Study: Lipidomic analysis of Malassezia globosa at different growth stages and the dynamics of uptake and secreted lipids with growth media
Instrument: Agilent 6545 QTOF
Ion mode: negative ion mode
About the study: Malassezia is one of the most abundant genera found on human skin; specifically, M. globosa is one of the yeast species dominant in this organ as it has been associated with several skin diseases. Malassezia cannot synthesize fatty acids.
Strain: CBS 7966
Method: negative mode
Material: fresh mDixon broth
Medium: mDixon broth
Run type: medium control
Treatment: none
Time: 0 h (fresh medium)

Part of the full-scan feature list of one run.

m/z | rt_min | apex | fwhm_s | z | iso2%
566.287 | 1.27 | 1.7e3 | 5 | - | -
236.105 | 1.27 | 1.7e3 | 4 | - | -
571.293 | 1.27 | 1.5e3 | 3 | - | -
1267.820 | 1.27 | 1.4e3 | 6 | 1 | -
321.211 | 1.27 | 1.2e3 | 4 | - | -
558.292 | 1.27 | 9.9e2 | 5 | - | -
1272.839 | 1.27 | 9.8e2 | 5 | 1 | -
497.294 | 1.27 | 2.8e3 | 5 | 1 | -
132.013 | 1.27 | 2.6e3 | 2 | - | -
839.557 | 1.27 | 2.4e3 | 6 | - | -
1262.807 | 1.27 | 2.0e3 | 4 | - | -
721.528 | 1.27 | 1.8e3 | 3 | - | -
594.297 | 1.27 | 1.7e3 | 4 | - | -
569.293 | 1.27 | 1.3e3 | 4 | - | -
839.586 | 1.27 | 1.2e3 | 5 | - | -
524.291 | 1.27 | 1.2e3 | 5 | - | -
769.527 | 1.27 | 1.0e3 | 5 | - | -
814.558 | 1.27 | 9.8e2 | 6 | - | -
853.525 | 1.28 | 2.9e3 | 5 | - | -
361.239 | 1.28 | 2.3e3 | 4 | 1 | -
495.297 | 1.28 | 2.2e3 | 6 | - | -
353.202 | 1.28 | 1.2e3 | 6 | - | -
478.287 | 1.28 | 9.9e2 | 8 | - | -
566.302 | 1.28 | 9.8e2 | 4 | - | -
450.292 | 1.28 | 2.6e3 | 5 | - | -
309.174 | 1.28 | 2.2e3 | 5 | - | -
537.291 | 1.28 | 1.9e3 | 2 | 1 | -
512.281 | 1.28 | 1.3e3 | 2 | - | -
104.997 | 1.28 | 1.2e3 | 6 | - | -
178.017 | 1.28 | 1.0e3 | 7 | - | -
131.014 | 1.29 | 2.8e3 | 5 | - | -
205.014 | 1.29 | 2.4e3 | 3 | - | -
953.612 | 1.29 | 2.4e3 | 2 | 1 | 28
337.239 | 1.29 | 1.8e3 | 5 | - | -
521.292 | 1.29 | 1.5e3 | 2 | - | -
906.571 | 1.29 | 1.4e3 | 3 | 1 | 37
590.297 | 1.29 | 1.3e3 | 4 | - | -
157.015 | 1.29 | 1.2e3 | 4 | - | -
430.297 | 1.29 | 2.9e3 | 3 | 1 | -
475.269 | 1.29 | 1.5e3 | 6 | - | -
176.020 | 1.29 | 1.3e3 | 3 | - | -
813.553 | 1.30 | 1.7e3 | 6 | - | -
492.259 | 1.30 | 1.2e3 | 4 | - | -
171.103 | 1.30 | 9.9e2 | 3 | - | -
204.018 | 1.31 | 1.9e3 | 3 | - | -
168.836 | 1.31 | 1.6e3 | 4 | - | -
203.017 | 1.31 | 1.3e3 | 6 | - | -
213.150 | 1.32 | 1.1e3 | 5 | - | -
293.213 | 1.32 | 2.2e3 | 4 | 1 | -
219.103 | 1.32 | 1.0e3 | 1 | - | -
121.041 | 1.33 | 1.2e3 | 2 | - | -
211.134 | 1.33 | 1.0e3 | 3 | - | -
447.312 | 1.33 | 2.7e3 | 4 | - | -
167.836 | 1.33 | 1.2e3 | 2 | - | -
477.343 | 1.34 | 1.2e3 | 4 | - | -
314.243 | 1.35 | 1.6e3 | 5 | - | -
476.339 | 1.37 | 1.9e3 | 5 | - | -
433.355 | 1.37 | 1.7e3 | 1 | - | -
840.602 | 1.37 | 1.5e3 | 3 | 1 | -
519.331 | 1.37 | 1.4e3 | 4 | - | -
923.637 | 1.37 | 1.4e3 | 2 | 1 | -
307.192 | 1.37 | 9.9e2 | 3 | - | -
520.328 | 1.38 | 2.2e3 | 4 | 1 | -
433.279 | 1.38 | 2.1e3 | 3 | 1 | -
758.506 | 1.38 | 1.9e3 | 2 | 1 | -
887.616 | 1.38 | 1.8e3 | 2 | 1 | -
572.327 | 1.38 | 1.5e3 | 2 | - | -
468.290 | 1.38 | 1.4e3 | 3 | 1 | 63
744.490 | 1.38 | 1.1e3 | 2 | 1 | -
517.291 | 1.38 | 1.1e3 | 4 | 1 | -
548.319 | 1.38 | 1.0e3 | 4 | - | -
772.522 | 1.38 | 9.6e2 | 3 | - | -
139.007 | 1.39 | 2.2e3 | 3 | - | -
155.874 | 1.39 | 1.1e3 | 3 | - | -
325.200 | 1.39 | 1.1e3 | 3 | - | -
593.156 | 1.39 | 1.0e3 | 3 | - | -
799.574 | 1.39 | 1.4e3 | 3 | - | -
271.192 | 1.40 | 1.4e3 | 2 | - | -
479.302 | 1.40 | 1.3e3 | 5 | - | -
239.129 | 1.40 | 1.1e3 | 3 | - | -
783.579 | 1.40 | 2.1e3 | 3 | 1 | -
109.041 | 1.40 | 2.0e3 | 12 | - | -
479.340 | 1.40 | 1.5e3 | 5 | - | -
434.296 | 1.40 | 1.2e3 | 3 | - | -
285.208 | 1.40 | 9.9e2 | 2 | - | -
463.272 | 1.42 | 2.9e3 | 3 | 1 | -
449.292 | 1.42 | 2.8e3 | 3 | 1 | -
427.262 | 1.42 | 1.6e3 | 4 | - | -
392.327 | 1.42 | 9.7e2 | 3 | - | -
119.025 | 1.43 | 1.2e3 | 11 | - | -
107.025 | 1.44 | 1.8e3 | 6 | - | -
284.268 | 1.44 | 1.0e3 | 4 | - | -
509.277 | 1.45 | 1.8e3 | 3 | 1 | -
174.828 | 1.45 | 1.2e3 | 4 | - | -
490.355 | 1.45 | 1.2e3 | 2 | - | -
140.025 | 1.46 | 9.9e2 | 9 | - | -
779.549 | 1.47 | 1.5e3 | 2 | 1 | -
433.278 | 1.47 | 1.2e3 | 3 | - | -
436.308 | 1.47 | 2.1e3 | 3 | 1 | -
283.192 | 1.47 | 1.2e3 | 6 | - | -
